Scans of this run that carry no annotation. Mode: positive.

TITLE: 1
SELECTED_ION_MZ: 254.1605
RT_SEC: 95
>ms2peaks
- 195.113 | 1000
- 167.118 | 641
- 254.157 | 577
- 70.066 | 349
- 194.128 | 302
- 98.060 | 290
- 125.071 | 283
- 166.136 | 142
- 122.095 | 109
- 148.077 | 81
- 208.097 | 70
- 237.135 | 65
- 220.107 | 63
- 121.064 | 50

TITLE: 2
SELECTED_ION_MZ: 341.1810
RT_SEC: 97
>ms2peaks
- 86.096 | 1000
- 132.101 | 941
- 133.103 | 780
- 87.099 | 587
- 70.067 | 300
- 210.068 | 225
- 226.116 | 199
- 209.094 | 133
- 323.155 | 129
- 209.078 | 129
- 209.129 | 129
- 121.063 | 114
- 148.073 | 102
- 137.048 | 94

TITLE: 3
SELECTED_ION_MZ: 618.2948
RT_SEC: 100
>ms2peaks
- 132.102 | 1000
- 86.098 | 367
- 618.292 | 286
- 246.131 | 109
- 264.146 | 100
- 528.236 | 72
- 228.125 | 69
- 355.163 | 67
- 200.126 | 59
- 169.087 | 56
- 216.121 | 54
- 223.119 | 43
- 286.171 | 42
- 487.125 | 40

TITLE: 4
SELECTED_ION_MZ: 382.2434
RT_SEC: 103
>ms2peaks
- 207.112 | 1000
- 156.077 | 967
- 110.072 | 324
- 269.156 | 305
- 253.121 | 288
- 86.098 | 280
- 364.172 | 177
- 265.106 | 165
- 136.039 | 161
- 132.099 | 144
- 202.096 | 143
- 96.043 | 133
- 209.129 | 124
- 221.131 | 123

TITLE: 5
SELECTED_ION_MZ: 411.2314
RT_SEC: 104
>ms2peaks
- 189.121 | 1000
- 86.097 | 582
- 152.070 | 174
- 393.120 | 87
- 209.091 | 76
- 250.169 | 56
- 245.097 | 44
- 150.091 | 43
- 72.082 | 42
- 249.166 | 42
- 170.099 | 41
- 215.119 | 41
- 70.067 | 41
- 135.041 | 41

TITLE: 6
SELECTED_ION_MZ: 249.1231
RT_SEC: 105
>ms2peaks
- 249.120 | 1000
- 100.038 | 479
- 154.082 | 435
- 188.073 | 297
- 112.034 | 258
- 159.092 | 254
- 98.973 | 229
- 146.080 | 221
- 181.096 | 209
- 70.069 | 204
- 187.056 | 203
- 203.115 | 202
- 203.086 | 193
- 203.051 | 193

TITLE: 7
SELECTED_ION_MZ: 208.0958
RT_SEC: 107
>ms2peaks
- 208.095 | 1000
- 148.076 | 567
- 133.052 | 536
- 146.060 | 291
- 193.071 | 239
- 147.068 | 228
- 162.090 | 211
- 192.065 | 117
- 134.060 | 115
- 136.076 | 106
- 108.044 | 94
- 80.050 | 58
- 160.073 | 57
- 109.052 | 50

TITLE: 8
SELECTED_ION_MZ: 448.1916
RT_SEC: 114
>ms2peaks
- 144.101 | 1000
- 273.143 | 443
- 301.139 | 219
- 259.091 | 203
- 84.047 | 135
- 148.058 | 123
- 430.228 | 122
- 430.172 | 105
- 86.095 | 104
- 139.058 | 99
- 386.141 | 88
- 412.198 | 86
- 286.184 | 85
- 195.072 | 74

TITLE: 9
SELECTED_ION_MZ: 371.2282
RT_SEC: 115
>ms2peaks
- 173.091 | 1000
- 70.067 | 477
- 72.082 | 255
- 266.996 | 211
- 171.149 | 170
- 250.966 | 137
- 355.070 | 94
- 281.053 | 62
- 73.047 | 56
- 199.144 | 42
- 248.990 | 38
- 55.056 | 34
- 136.077 | 30
- 353.113 | 27

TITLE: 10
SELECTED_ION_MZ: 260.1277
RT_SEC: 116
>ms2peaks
- 86.098 | 1000
- 228.102 | 452
- 157.133 | 403
- 260.128 | 321
- 229.109 | 279
- 184.075 | 171
- 198.091 | 151
- 167.070 | 98
- 189.121 | 70
- 168.072 | 69
- 180.078 | 61
- 156.079 | 55
- 183.066 | 53
- 214.117 | 51

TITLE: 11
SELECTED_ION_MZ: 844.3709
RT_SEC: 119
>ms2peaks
- 227.102 | 1000
- 453.195 | 865
- 392.181 | 377
- 166.086 | 311
- 618.259 | 68
- 209.093 | 56
- 618.202 | 55
- 120.083 | 36
- 181.094 | 24
- 618.133 | 22
- 618.236 | 22

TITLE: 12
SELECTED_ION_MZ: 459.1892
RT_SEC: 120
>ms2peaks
- 233.094 | 1000
- 187.085 | 784
- 232.097 | 241
- 164.069 | 127
- 158.061 | 124
- 216.071 | 117
- 215.068 | 113
- 198.063 | 84
- 165.073 | 81
- 197.062 | 79
- 146.060 | 67
- 147.062 | 58
- 169.062 | 46
- 188.077 | 39

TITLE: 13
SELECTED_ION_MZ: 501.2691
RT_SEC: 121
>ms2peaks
- 275.159 | 1000
- 130.085 | 572
- 157.132 | 158
- 185.126 | 134
- 229.151 | 123
- 306.178 | 108
- 186.128 | 75
- 84.083 | 70
- 275.110 | 65
- 158.136 | 65
- 196.094 | 64
- 386.207 | 57
- 120.083 | 57
- 226.125 | 54

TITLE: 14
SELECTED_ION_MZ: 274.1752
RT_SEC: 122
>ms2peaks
- 86.098 | 1000
- 157.135 | 435
- 72.083 | 229
- 185.129 | 106
- 161.094 | 101
- 70.066 | 70
- 201.048 | 67
- 243.085 | 64
- 198.092 | 63
- 242.074 | 58
- 69.073 | 53
- 123.045 | 46
- 174.086 | 43
- 130.086 | 43

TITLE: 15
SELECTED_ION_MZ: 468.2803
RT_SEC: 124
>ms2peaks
- 242.185 | 1000
- 225.156 | 431
- 197.163 | 103
- 141.104 | 91
- 311.157 | 76
- 311.118 | 63
- 450.185 | 58
- 86.096 | 52
- 152.141 | 46
- 468.281 | 37
- 242.087 | 32
- 194.083 | 29
- 84.080 | 28
- 178.083 | 25

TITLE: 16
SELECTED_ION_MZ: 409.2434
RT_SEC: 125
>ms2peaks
- 213.123 | 1000
- 310.176 | 817
- 70.067 | 619
- 409.240 | 553
- 197.128 | 358
- 169.134 | 344
- 126.054 | 141
- 72.083 | 124
- 116.070 | 106
- 98.062 | 89
- 195.111 | 71
- 294.172 | 42
- 309.201 | 27
- 167.114 | 23

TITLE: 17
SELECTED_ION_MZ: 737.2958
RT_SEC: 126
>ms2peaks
- 382.157 | 1000
- 235.096 | 426
- 737.297 | 144
- 207.111 | 129
- 120.080 | 80
- 148.060 | 72
- 249.158 | 65
- 364.158 | 48
- 162.088 | 46
- 217.083 | 45
- 277.147 | 43
- 381.169 | 43
- 394.097 | 41
- 178.085 | 38

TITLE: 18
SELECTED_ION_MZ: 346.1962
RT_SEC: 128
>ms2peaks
- 185.165 | 1000
- 86.098 | 793
- 72.083 | 706
- 144.101 | 481
- 213.162 | 294
- 233.112 | 181
- 249.087 | 131
- 243.169 | 92
- 55.058 | 82
- 231.074 | 74
- 98.096 | 68
- 184.080 | 63
- 84.043 | 53
- 282.139 | 52

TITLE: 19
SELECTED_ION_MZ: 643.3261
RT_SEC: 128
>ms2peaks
- 288.191 | 1000
- 185.164 | 934
- 213.157 | 713
- 346.138 | 231
- 189.125 | 201
- 625.225 | 166
- 346.203 | 144
- 86.100 | 143
- 320.114 | 128
- 417.233 | 124
- 346.171 | 92
- 320.136 | 89
- 643.329 | 77
- 72.083 | 73

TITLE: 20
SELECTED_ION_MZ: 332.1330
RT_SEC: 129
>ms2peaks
- 86.098 | 1000
- 185.163 | 796
- 72.083 | 567
- 213.157 | 203
- 233.147 | 142
- 215.138 | 111
- 55.057 | 100
- 69.073 | 91
- 314.203 | 72
- 332.136 | 43
- 144.098 | 29
- 286.115 | 26
- 157.133 | 24
- 187.109 | 21

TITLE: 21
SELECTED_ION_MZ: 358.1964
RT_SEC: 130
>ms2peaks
- 245.111 | 1000
- 70.067 | 785
- 183.147 | 352
- 358.194 | 306
- 86.097 | 138
- 261.146 | 134
- 211.138 | 131
- 148.059 | 67
- 187.107 | 60
- 200.087 | 56
- 227.097 | 56
- 84.046 | 43
- 144.119 | 33
- 215.128 | 31

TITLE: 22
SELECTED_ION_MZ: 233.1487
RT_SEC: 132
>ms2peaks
- 74.062 | 1000
- 86.098 | 804
- 56.052 | 310
- 132.100 | 199
- 187.145 | 166
- 57.035 | 126
- 142.073 | 100
- 171.091 | 87
- 178.077 | 81
- 173.100 | 69
- 69.071 | 67
- 101.074 | 67
- 77.043 | 67
- 142.120 | 66

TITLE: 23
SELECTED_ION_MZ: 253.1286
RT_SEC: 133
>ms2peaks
- 166.084 | 1000
- 253.126 | 960
- 120.080 | 938
- 122.096 | 850
- 80.050 | 845
- 70.067 | 838
- 108.045 | 329
- 165.101 | 326
- 191.082 | 312
- 193.097 | 292
- 208.105 | 273
- 236.102 | 267
- 68.052 | 210
- 72.082 | 203

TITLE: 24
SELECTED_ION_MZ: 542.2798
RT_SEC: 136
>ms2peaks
- 219.132 | 1000
- 181.096 | 466
- 209.093 | 445
- 116.070 | 361
- 132.101 | 253
- 173.128 | 233
- 70.067 | 182
- 324.164 | 151
- 324.150 | 142
- 201.118 | 129
- 542.274 | 123
- 60.047 | 80
- 86.098 | 66
- 307.117 | 51

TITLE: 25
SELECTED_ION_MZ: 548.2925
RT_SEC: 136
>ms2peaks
- 219.134 | 1000
- 173.128 | 387
- 132.102 | 329
- 251.132 | 287
- 201.126 | 235
- 312.150 | 226
- 70.071 | 214
- 530.215 | 174
- 128.068 | 171
- 209.094 | 153
- 249.122 | 143
- 216.103 | 133
- 418.136 | 123
- 166.085 | 117

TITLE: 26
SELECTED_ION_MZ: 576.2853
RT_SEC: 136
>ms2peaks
- 219.132 | 1000
- 173.127 | 225
- 201.122 | 170
- 246.144 | 156
- 576.281 | 129
- 148.057 | 123
- 212.089 | 109
- 358.179 | 102
- 132.100 | 83
- 183.110 | 76
- 358.148 | 74
- 86.098 | 73
- 558.212 | 68
- 251.150 | 62

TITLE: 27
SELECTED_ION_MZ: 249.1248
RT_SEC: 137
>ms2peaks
- 231.111 | 1000
- 61.012 | 736
- 56.054 | 646
- 104.051 | 642
- 201.127 | 504
- 203.118 | 469
- 149.069 | 418
- 72.083 | 357
- 91.056 | 289
- 187.087 | 288
- 185.082 | 251
- 158.095 | 232
- 206.110 | 227
- 201.098 | 224

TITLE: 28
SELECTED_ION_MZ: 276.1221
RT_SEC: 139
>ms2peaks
- 81.035 | 1000
- 194.080 | 220
- 86.098 | 160
- 109.028 | 153
- 132.102 | 139
- 53.042 | 132
- 127.041 | 127
- 60.047 | 124
- 99.055 | 99
- 69.047 | 67
- 130.067 | 64
- 176.070 | 62
- 173.130 | 60
- 212.070 | 59

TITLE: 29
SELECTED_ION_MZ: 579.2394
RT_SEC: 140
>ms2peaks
- 183.111 | 1000
- 315.148 | 236
- 165.099 | 161
- 447.196 | 153
- 97.028 | 106
- 229.156 | 104
- 561.204 | 77
- 229.068 | 66
- 213.111 | 63
- 473.212 | 63
- 86.100 | 60
- 379.095 | 56
- 238.074 | 56
- 115.038 | 54

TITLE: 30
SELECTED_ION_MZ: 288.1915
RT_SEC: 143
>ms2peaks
- 72.083 | 1000
- 86.097 | 897
- 185.164 | 512
- 189.121 | 296
- 55.057 | 206
- 257.103 | 121
- 166.064 | 96
- 213.159 | 90
- 256.094 | 75
- 212.107 | 48
- 57.061 | 37
- 242.085 | 37
- 84.084 | 36
- 70.067 | 34

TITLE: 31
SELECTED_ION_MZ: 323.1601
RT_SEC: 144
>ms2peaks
- 178.085 | 1000
- 161.059 | 524
- 323.156 | 312
- 143.047 | 176
- 115.054 | 109
- 231.112 | 89
- 176.071 | 78
- 148.077 | 71
- 305.142 | 66
- 277.137 | 63
- 163.058 | 60
- 132.079 | 54
- 133.063 | 52
- 91.055 | 49

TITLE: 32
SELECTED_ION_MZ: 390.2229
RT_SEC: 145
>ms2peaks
- 130.086 | 1000
- 243.167 | 275
- 84.082 | 219
- 196.115 | 200
- 233.149 | 165
- 86.097 | 151
- 215.141 | 128
- 195.107 | 91
- 372.224 | 80
- 271.168 | 75
- 132.099 | 64
- 195.118 | 43
- 70.070 | 43
- 372.122 | 42

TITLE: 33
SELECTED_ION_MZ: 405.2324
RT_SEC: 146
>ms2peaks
- 203.139 | 1000
- 132.103 | 491
- 86.098 | 462
- 130.088 | 262
- 185.091 | 195
- 298.172 | 176
- 175.104 | 134
- 203.101 | 134
- 187.144 | 131
- 157.134 | 115
- 143.117 | 99
- 189.125 | 95
- 387.220 | 91
- 157.097 | 87

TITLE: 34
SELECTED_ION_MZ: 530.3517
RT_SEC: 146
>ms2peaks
- 229.154 | 1000
- 70.067 | 115
- 213.159 | 111
- 185.166 | 81
- 302.208 | 79
- 116.070 | 54
- 86.097 | 48

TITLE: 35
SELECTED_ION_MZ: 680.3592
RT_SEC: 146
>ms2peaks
- 213.122 | 1000
- 229.154 | 919
- 452.208 | 479
- 357.208 | 194
- 242.150 | 165
- 70.067 | 124
- 680.353 | 92
- 116.072 | 83
- 225.122 | 45
- 478.190 | 44
- 379.195 | 42
- 337.146 | 42
- 131.117 | 39
- 212.095 | 32

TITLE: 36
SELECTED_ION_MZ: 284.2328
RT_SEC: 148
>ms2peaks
- 284.232 | 1000
- 225.159 | 835
- 197.163 | 271
- 141.102 | 242
- 248.094 | 150
- 113.109 | 147
- 266.141 | 131
- 84.080 | 130
- 152.141 | 126
- 266.105 | 107
- 169.095 | 100
- 86.099 | 98
- 85.043 | 98
- 208.097 | 95

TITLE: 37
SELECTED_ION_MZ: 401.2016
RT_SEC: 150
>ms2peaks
- 144.101 | 1000
- 196.062 | 482
- 286.140 | 476
- 199.107 | 374
- 187.110 | 239
- 213.086 | 206
- 401.204 | 182
- 116.070 | 180
- 355.119 | 152
- 258.140 | 135
- 383.212 | 132
- 241.114 | 120
- 171.080 | 119
- 70.067 | 110

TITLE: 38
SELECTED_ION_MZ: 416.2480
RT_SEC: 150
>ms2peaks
- 189.123 | 1000
- 245.113 | 885
- 398.157 | 537
- 132.100 | 485
- 143.115 | 482
- 86.097 | 481
- 70.067 | 400
- 144.102 | 345
- 228.136 | 319
- 155.087 | 311
- 211.105 | 293
- 241.093 | 239
- 303.127 | 234
- 128.076 | 228

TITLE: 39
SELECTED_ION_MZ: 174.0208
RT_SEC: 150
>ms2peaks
- 95.038 | 1000
- 174.024 | 909
- 67.044 | 141
- 138.005 | 78
- 156.013 | 66
- 112.043 | 63
- 83.039 | 54
- 94.033 | 52
- 132.100 | 31
- 128.069 | 30
- 112.036 | 28
- 94.022 | 26
- 89.038 | 25
- 67.020 | 22

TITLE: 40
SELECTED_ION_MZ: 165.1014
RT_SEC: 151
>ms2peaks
- 165.100 | 1000
- 80.048 | 720
- 147.089 | 561
- 121.073 | 428
- 135.089 | 423
- 122.081 | 314
- 132.063 | 168
- 131.059 | 167
- 137.102 | 156
- 136.095 | 139
- 149.110 | 97
- 53.043 | 63
- 123.086 | 59
- 94.063 | 58

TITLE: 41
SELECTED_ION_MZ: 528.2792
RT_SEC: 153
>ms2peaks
- 229.151 | 1000
- 510.230 | 442
- 288.198 | 360
- 86.097 | 340
- 116.073 | 300
- 158.082 | 155
- 146.125 | 149
- 510.281 | 126
- 175.116 | 126
- 197.130 | 126
- 183.152 | 106
- 300.188 | 97
- 243.133 | 96
- 446.144 | 94

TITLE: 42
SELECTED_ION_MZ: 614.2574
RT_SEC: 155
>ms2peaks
- 614.252 | 1000
- 596.223 | 135
- 405.196 | 120
- 405.163 | 116
- 110.073 | 96
- 319.141 | 94
- 596.257 | 90
- 197.104 | 87
- 368.193 | 84
- 235.104 | 63
- 70.070 | 56
- 290.166 | 55
- 326.205 | 54
- 208.076 | 53

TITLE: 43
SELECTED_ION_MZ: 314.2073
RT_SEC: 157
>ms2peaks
- 72.083 | 1000
- 171.149 | 572
- 116.072 | 534
- 70.068 | 350
- 199.143 | 147
- 55.057 | 141
- 215.139 | 60
- 225.158 | 28

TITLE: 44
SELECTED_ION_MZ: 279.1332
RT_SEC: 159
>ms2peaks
- 149.022 | 1000
- 70.067 | 427
- 279.134 | 186
- 201.047 | 139
- 121.030 | 112
- 65.042 | 50
- 182.079 | 49
- 136.073 | 44
- 233.123 | 33
- 57.076 | 30
- 184.126 | 30
- 91.058 | 29
- 93.032 | 28
- 135.082 | 25

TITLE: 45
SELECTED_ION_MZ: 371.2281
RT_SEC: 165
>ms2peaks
- 70.067 | 1000
- 169.096 | 686
- 183.149 | 676
- 267.001 | 643
- 141.103 | 588
- 371.228 | 492
- 300.188 | 391
- 250.968 | 386
- 86.097 | 320
- 211.146 | 319
- 73.049 | 218
- 203.140 | 197
- 355.070 | 197
- 281.049 | 144

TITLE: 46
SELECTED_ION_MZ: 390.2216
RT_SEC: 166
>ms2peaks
- 130.085 | 1000
- 243.173 | 315
- 84.080 | 167
- 86.099 | 152
- 372.208 | 132
- 215.134 | 126
- 357.076 | 117
- 174.112 | 109
- 271.167 | 102
- 84.048 | 94
- 233.139 | 84
- 144.106 | 74
- 269.003 | 68
- 130.053 | 63

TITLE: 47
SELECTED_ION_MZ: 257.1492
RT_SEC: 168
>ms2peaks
- 257.146 | 1000
- 211.144 | 522
- 166.123 | 446
- 147.091 | 348
- 169.077 | 260
- 149.108 | 252
- 181.096 | 233
- 239.119 | 206
- 121.077 | 191
- 203.115 | 190
- 165.138 | 188
- 137.073 | 187
- 161.102 | 186
- 239.137 | 165

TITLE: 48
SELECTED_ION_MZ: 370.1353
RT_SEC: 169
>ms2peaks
- 192.086 | 1000
- 238.092 | 561
- 175.059 | 205
- 135.029 | 77
- 352.122 | 51
- 138.059 | 46
- 208.059 | 42
- 110.063 | 40
- 257.082 | 34
- 110.037 | 32
- 220.089 | 30
- 195.072 | 28
- 232.089 | 28
- 144.098 | 27

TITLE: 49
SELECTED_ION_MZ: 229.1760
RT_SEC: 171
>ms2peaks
- 70.067 | 1000
- 84.046 | 314
- 72.083 | 215
- 116.071 | 160
- 86.098 | 144
- 183.113 | 95
- 55.057 | 59
- 56.053 | 55
- 118.087 | 48
- 138.092 | 40
- 68.051 | 40
- 155.118 | 20

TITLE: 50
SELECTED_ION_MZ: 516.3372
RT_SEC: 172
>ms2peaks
- 229.153 | 1000
- 171.111 | 233
- 288.188 | 221
- 143.117 | 209
- 70.068 | 137
- 116.070 | 52
- 72.082 | 47
- 216.102 | 41
- 383.206 | 37
- 288.154 | 32
- 86.096 | 30
- 401.214 | 24
- 229.122 | 23
- 157.134 | 20

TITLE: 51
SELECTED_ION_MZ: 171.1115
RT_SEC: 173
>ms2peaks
- 72.082 | 1000
- 171.115 | 754
- 55.055 | 570
- 114.087 | 469
- 82.063 | 423
- 86.095 | 357
- 97.065 | 324
- 98.094 | 272
- 69.073 | 205
- 54.038 | 161
- 73.041 | 117
- 153.104 | 68
- 56.013 | 41

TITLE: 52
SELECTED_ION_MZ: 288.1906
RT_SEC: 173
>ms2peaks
- 72.083 | 1000
- 143.118 | 667
- 171.113 | 140
- 55.057 | 133
- 128.070 | 115
- 129.073 | 100
- 217.156 | 65
- 100.076 | 42
- 118.085 | 29
- 57.060 | 28
- 144.102 | 26

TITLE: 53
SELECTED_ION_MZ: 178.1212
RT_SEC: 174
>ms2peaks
- 162.090 | 1000
- 178.121 | 777
- 163.098 | 379
- 147.068 | 284
- 150.089 | 98
- 146.059 | 81
- 134.095 | 80
- 120.079 | 68
- 160.075 | 64
- 148.074 | 52
- 137.083 | 42
- 118.065 | 41
- 132.078 | 40
- 79.055 | 40

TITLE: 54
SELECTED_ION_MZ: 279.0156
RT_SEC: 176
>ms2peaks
- 149.022 | 1000
- 201.043 | 155
- 206.997 | 145
- 146.976 | 133
- 121.027 | 85
- 158.970 | 64
- 114.946 | 50
- 93.035 | 49
- 128.965 | 45
- 72.938 | 42
- 65.043 | 36
- 96.048 | 34
- 144.959 | 34
- 165.073 | 33

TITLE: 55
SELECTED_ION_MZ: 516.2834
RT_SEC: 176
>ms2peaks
- 516.288 | 1000
- 157.131 | 358
- 401.229 | 350
- 356.201 | 330
- 400.205 | 295
- 229.150 | 291
- 196.061 | 283
- 213.080 | 269
- 498.184 | 247
- 185.128 | 238
- 338.163 | 237
- 195.075 | 231
- 312.157 | 228
- 288.166 | 219

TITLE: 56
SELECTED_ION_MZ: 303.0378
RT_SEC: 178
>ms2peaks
- 98.976 | 1000
- 170.995 | 601
- 143.000 | 573
- 217.091 | 386
- 158.996 | 177
- 285.121 | 156
- 229.095 | 156
- 230.100 | 151
- 171.113 | 139
- 231.010 | 135
- 211.097 | 129
- 86.096 | 121
- 215.021 | 100
- 285.159 | 93

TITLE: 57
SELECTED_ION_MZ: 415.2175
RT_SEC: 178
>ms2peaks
- 144.101 | 1000
- 300.155 | 257
- 189.123 | 229
- 226.118 | 88
- 227.101 | 73
- 225.123 | 67
- 415.212 | 66
- 116.070 | 55
- 208.096 | 50
- 84.045 | 45
- 70.067 | 42
- 98.098 | 42
- 272.164 | 40
- 101.073 | 27

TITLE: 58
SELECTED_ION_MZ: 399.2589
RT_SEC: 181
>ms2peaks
- 187.106 | 1000
- 70.067 | 363
- 185.162 | 182
- 86.097 | 164
- 213.159 | 118
- 197.126 | 81
- 213.111 | 61
- 241.125 | 57
- 355.174 | 52
- 223.098 | 48
- 72.084 | 47
- 268.135 | 38
- 219.083 | 34
- 152.073 | 34

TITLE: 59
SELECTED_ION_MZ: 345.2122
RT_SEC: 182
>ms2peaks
- 228.132 | 1000
- 72.082 | 869
- 183.112 | 340
- 229.120 | 253
- 211.107 | 202
- 345.213 | 192
- 182.127 | 188
- 117.100 | 181
- 194.079 | 158
- 152.069 | 155
- 84.046 | 153
- 55.056 | 141
- 83.060 | 129
- 246.136 | 105

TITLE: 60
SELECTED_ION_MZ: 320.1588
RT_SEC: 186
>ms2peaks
- 70.067 | 1000
- 217.131 | 375
- 120.080 | 306
- 320.158 | 232
- 223.107 | 133
- 245.129 | 83
- 245.118 | 70
- 103.056 | 65
- 188.088 | 61
- 302.124 | 52
- 199.062 | 48
- 216.078 | 47
- 174.093 | 45
- 302.144 | 44

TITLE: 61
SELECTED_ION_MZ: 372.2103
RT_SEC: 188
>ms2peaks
- 130.086 | 1000
- 229.153 | 337
- 84.082 | 179
- 354.186 | 124
- 116.069 | 116
- 268.000 | 96
- 257.148 | 85
- 251.963 | 75
- 245.127 | 68
- 70.066 | 63
- 267.001 | 63
- 356.079 | 51
- 72.082 | 48
- 282.051 | 47

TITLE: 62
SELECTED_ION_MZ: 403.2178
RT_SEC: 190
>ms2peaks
- 72.082 | 1000
- 129.101 | 706
- 86.098 | 695
- 233.110 | 604
- 171.111 | 543
- 157.093 | 459
- 403.215 | 361
- 270.178 | 302
- 290.130 | 235
- 225.160 | 222
- 385.194 | 129
- 242.188 | 113
- 143.115 | 98
- 272.115 | 98

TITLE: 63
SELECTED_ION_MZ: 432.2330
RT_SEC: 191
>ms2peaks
- 144.101 | 1000
- 257.185 | 339
- 285.184 | 107
- 261.139 | 105
- 86.097 | 79
- 98.099 | 66
- 148.059 | 63
- 432.232 | 57
- 69.071 | 48
- 76.040 | 43
- 197.124 | 41
- 162.090 | 31
- 239.179 | 31
- 414.144 | 24

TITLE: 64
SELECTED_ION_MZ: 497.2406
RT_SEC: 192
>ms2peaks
- 197.126 | 1000
- 261.126 | 815
- 166.085 | 756
- 237.119 | 460
- 497.242 | 295
- 479.246 | 194
- 141.105 | 128
- 169.132 | 128
- 226.118 | 118
- 191.017 | 115
- 120.084 | 102
- 333.075 | 90
- 461.182 | 84
- 435.156 | 82

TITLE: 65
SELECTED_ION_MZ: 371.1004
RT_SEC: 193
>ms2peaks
- 266.999 | 1000
- 250.967 | 348
- 355.071 | 285
- 73.047 | 246
- 248.995 | 132
- 265.028 | 120
- 281.057 | 119
- 130.066 | 93
- 155.081 | 91
- 284.142 | 83
- 303.085 | 82
- 169.079 | 81
- 353.167 | 77
- 281.038 | 72

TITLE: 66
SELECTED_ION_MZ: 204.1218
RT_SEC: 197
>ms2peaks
- 84.082 | 1000
- 130.087 | 975
- 55.058 | 279
- 56.052 | 249
- 86.098 | 100
- 67.058 | 83
- 130.119 | 67
- 59.051 | 67
- 82.066 | 61
- 53.043 | 37
- 57.074 | 36
- 69.066 | 28
- 68.049 | 22
- 102.097 | 21

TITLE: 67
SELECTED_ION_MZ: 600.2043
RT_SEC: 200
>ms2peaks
- 372.098 | 1000
- 282.102 | 958
- 441.141 | 499
- 441.115 | 445
- 351.116 | 324
- 300.111 | 277
- 423.137 | 249
- 227.044 | 234
- 210.114 | 232
- 379.185 | 219
- 441.183 | 218
- 185.038 | 217
- 232.087 | 184
- 228.055 | 183

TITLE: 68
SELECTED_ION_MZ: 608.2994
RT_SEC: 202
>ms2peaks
- 608.301 | 1000
- 427.221 | 302
- 356.197 | 149
- 257.163 | 108
- 285.150 | 100
- 399.253 | 95
- 328.159 | 93
- 143.083 | 71
- 213.121 | 69
- 386.129 | 62
- 357.133 | 60
- 268.140 | 52
- 475.132 | 52
- 265.151 | 51

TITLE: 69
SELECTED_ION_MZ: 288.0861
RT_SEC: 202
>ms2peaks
- 81.035 | 1000
- 288.086 | 221
- 53.042 | 118
- 103.055 | 68
- 84.047 | 54
- 85.049 | 28
- 159.082 | 26
- 122.024 | 26
- 86.099 | 26
- 79.055 | 20

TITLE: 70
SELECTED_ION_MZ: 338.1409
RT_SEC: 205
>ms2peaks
- 320.211 | 1000
- 211.143 | 835
- 275.183 | 614
- 183.058 | 535
- 145.087 | 396
- 183.149 | 390
- 321.108 | 354
- 157.086 | 339
- 267.084 | 323
- 144.077 | 315
- 196.071 | 311
- 184.072 | 290
- 255.089 | 289
- 169.083 | 289

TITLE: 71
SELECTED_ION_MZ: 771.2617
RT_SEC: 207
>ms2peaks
- 543.150 | 1000
- 511.149 | 575
- 315.041 | 262
- 499.168 | 192
- 511.201 | 177
- 423.180 | 88
- 283.099 | 76
- 328.194 | 66
- 542.135 | 63
- 467.198 | 55
- 414.178 | 53
- 525.142 | 52
- 442.256 | 51
- 511.225 | 47

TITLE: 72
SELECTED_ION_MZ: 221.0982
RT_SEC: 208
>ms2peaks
- 175.128 | 1000
- 81.036 | 595
- 93.069 | 319
- 175.084 | 312
- 132.078 | 271
- 161.097 | 270
- 162.091 | 241
- 147.059 | 229
- 107.062 | 195
- 82.039 | 193
- 56.968 | 178
- 145.076 | 171
- 133.072 | 163
- 131.011 | 162

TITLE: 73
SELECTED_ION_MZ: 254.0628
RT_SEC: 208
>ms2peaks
- 165.021 | 1000
- 208.091 | 795
- 122.062 | 786
- 121.029 | 781
- 65.043 | 700
- 182.078 | 558
- 166.089 | 473
- 190.064 | 443
- 84.044 | 400
- 104.047 | 398
- 236.122 | 388
- 208.102 | 364
- 135.100 | 320
- 180.069 | 277

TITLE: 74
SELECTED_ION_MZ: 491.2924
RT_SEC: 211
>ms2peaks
- 231.170 | 1000
- 72.082 | 334
- 197.127 | 164
- 272.092 | 115
- 172.092 | 96
- 473.190 | 87
- 261.124 | 86
- 227.112 | 80
- 231.145 | 61
- 144.102 | 60
- 473.219 | 58
- 359.131 | 50
- 213.130 | 49
- 324.106 | 48

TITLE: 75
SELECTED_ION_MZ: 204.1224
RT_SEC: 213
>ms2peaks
- 158.059 | 1000
- 103.052 | 438
- 130.063 | 376
- 131.049 | 320
- 187.104 | 312
- 86.094 | 304
- 172.077 | 300
- 188.065 | 226
- 186.050 | 156
- 77.038 | 145
- 146.066 | 123
- 115.050 | 109
- 188.081 | 104
- 173.081 | 100

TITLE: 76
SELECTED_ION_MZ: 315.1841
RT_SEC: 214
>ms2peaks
- 70.068 | 1000
- 170.136 | 677
- 71.070 | 385
- 169.134 | 283
- 198.131 | 227
- 72.083 | 126
- 243.110 | 111
- 197.126 | 107
- 218.157 | 97
- 217.153 | 51
- 73.088 | 45
- 227.083 | 44
- 269.118 | 43
- 195.086 | 41

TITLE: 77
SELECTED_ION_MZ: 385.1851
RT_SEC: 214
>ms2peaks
- 235.119 | 1000
- 151.071 | 386
- 385.187 | 115
- 367.158 | 89
- 91.053 | 89
- 162.105 | 87
- 268.173 | 81
- 110.071 | 68
- 166.057 | 64
- 119.049 | 54
- 70.072 | 52
- 70.066 | 52
- 158.097 | 47
- 286.157 | 42

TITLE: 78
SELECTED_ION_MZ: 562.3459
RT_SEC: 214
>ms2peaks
- 231.171 | 1000
- 72.084 | 838
- 191.099 | 785
- 544.218 | 697
- 544.235 | 697
- 445.181 | 505
- 338.135 | 495
- 403.128 | 480
- 298.133 | 413
- 516.249 | 407
- 248.100 | 377
- 243.132 | 373
- 407.166 | 362
- 227.157 | 360

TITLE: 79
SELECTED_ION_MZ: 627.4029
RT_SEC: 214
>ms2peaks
- 314.207 | 1000
- 197.128 | 328
- 169.131 | 273
- 609.281 | 93
- 70.066 | 92
- 217.157 | 89
- 313.141 | 28

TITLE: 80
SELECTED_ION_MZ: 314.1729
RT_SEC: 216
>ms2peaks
- 70.067 | 1000
- 169.134 | 683
- 197.128 | 211
- 72.083 | 101
- 217.153 | 81
- 140.070 | 42
- 98.062 | 41
- 112.076 | 33
- 222.007 | 31
- 118.090 | 24
- 176.001 | 23
- 55.057 | 21
- 206.077 | 21

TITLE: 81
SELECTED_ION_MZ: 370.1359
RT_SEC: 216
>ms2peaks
- 178.072 | 1000
- 224.079 | 559
- 161.043 | 118
- 135.027 | 99
- 324.126 | 82
- 136.045 | 70
- 205.079 | 65
- 241.054 | 47
- 306.132 | 44
- 134.039 | 44
- 222.070 | 38
- 144.102 | 36
- 195.114 | 35
- 176.075 | 33

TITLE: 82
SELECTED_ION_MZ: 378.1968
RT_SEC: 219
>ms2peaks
- 279.133 | 1000
- 70.067 | 486
- 378.201 | 444
- 219.098 | 126
- 86.060 | 123
- 169.132 | 121
- 132.063 | 104
- 136.073 | 82
- 72.083 | 77
- 197.126 | 71
- 247.094 | 67
- 174.082 | 60
- 360.163 | 59
- 185.067 | 54

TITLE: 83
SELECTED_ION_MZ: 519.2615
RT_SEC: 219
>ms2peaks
- 261.142 | 1000
- 231.134 | 925
- 259.128 | 857
- 132.064 | 569
- 372.210 | 301
- 86.097 | 171
- 86.062 | 154
- 148.060 | 113
- 159.080 | 91
- 372.248 | 70
- 501.160 | 69
- 501.193 | 69
- 72.083 | 68
- 209.107 | 67

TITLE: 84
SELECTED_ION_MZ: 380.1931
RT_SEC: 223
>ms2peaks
- 249.097 | 1000
- 176.079 | 811
- 221.104 | 565
- 110.071 | 497
- 269.167 | 163
- 165.071 | 128
- 265.125 | 126
- 84.044 | 122
- 192.059 | 115
- 362.167 | 105
- 148.084 | 94
- 193.101 | 92
- 166.066 | 86
- 164.078 | 85

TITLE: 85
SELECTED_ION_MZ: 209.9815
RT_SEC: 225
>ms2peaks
- 96.045 | 1000
- 68.052 | 177
- 73.030 | 161
- 55.021 | 155
- 69.072 | 126
- 78.035 | 105
- 73.066 | 48
- 55.058 | 42
- 122.059 | 26
- 59.052 | 22

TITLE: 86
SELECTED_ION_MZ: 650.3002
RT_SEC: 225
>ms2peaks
- 232.094 | 1000
- 441.194 | 503
- 650.301 | 141
- 210.111 | 67
- 188.102 | 57

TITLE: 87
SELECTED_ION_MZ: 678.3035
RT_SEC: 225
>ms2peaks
- 210.112 | 1000
- 678.294 | 803
- 260.091 | 461
- 175.063 | 346
- 321.153 | 344
- 660.199 | 296
- 469.155 | 237
- 213.127 | 221
- 321.134 | 216
- 469.191 | 214
- 128.072 | 161
- 469.215 | 146
- 483.118 | 145
- 211.115 | 120

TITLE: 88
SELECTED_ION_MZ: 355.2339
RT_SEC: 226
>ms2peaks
- 86.095 | 1000
- 242.140 | 617
- 199.184 | 516
- 268.063 | 449
- 250.968 | 435
- 266.999 | 398
- 337.124 | 364
- 263.039 | 346
- 165.069 | 294
- 156.077 | 229
- 151.063 | 225
- 227.140 | 184
- 213.130 | 178
- 309.145 | 161

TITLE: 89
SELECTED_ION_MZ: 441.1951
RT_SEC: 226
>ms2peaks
- 232.095 | 1000
- 210.108 | 262
- 177.053 | 139
- 423.206 | 112
- 213.072 | 93
- 213.129 | 79
- 188.109 | 62
- 313.122 | 48
- 229.115 | 41
- 118.027 | 39
- 163.067 | 35
- 254.125 | 29
- 236.124 | 28
- 70.067 | 27

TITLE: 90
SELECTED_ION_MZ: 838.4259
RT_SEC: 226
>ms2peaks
- 210.113 | 1000
- 211.113 | 535
- 419.213 | 510
- 420.224 | 334
- 629.311 | 302
- 420.207 | 263
- 401.100 | 137
- 419.229 | 105
- 275.128 | 85
- 419.251 | 70
- 423.244 | 35
- 232.094 | 26

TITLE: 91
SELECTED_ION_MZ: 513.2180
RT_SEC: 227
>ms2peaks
- 513.224 | 1000
- 210.108 | 704
- 140.068 | 272
- 70.067 | 251
- 304.154 | 247
- 211.109 | 209
- 304.123 | 187
- 339.160 | 145
- 186.092 | 143
- 232.092 | 140
- 301.138 | 136
- 269.115 | 133
- 398.133 | 130
- 261.116 | 127

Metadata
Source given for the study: vinegar
Instrument: Agilent 5977B,  TripleTOF5600
Material: commercial vinegar
Title: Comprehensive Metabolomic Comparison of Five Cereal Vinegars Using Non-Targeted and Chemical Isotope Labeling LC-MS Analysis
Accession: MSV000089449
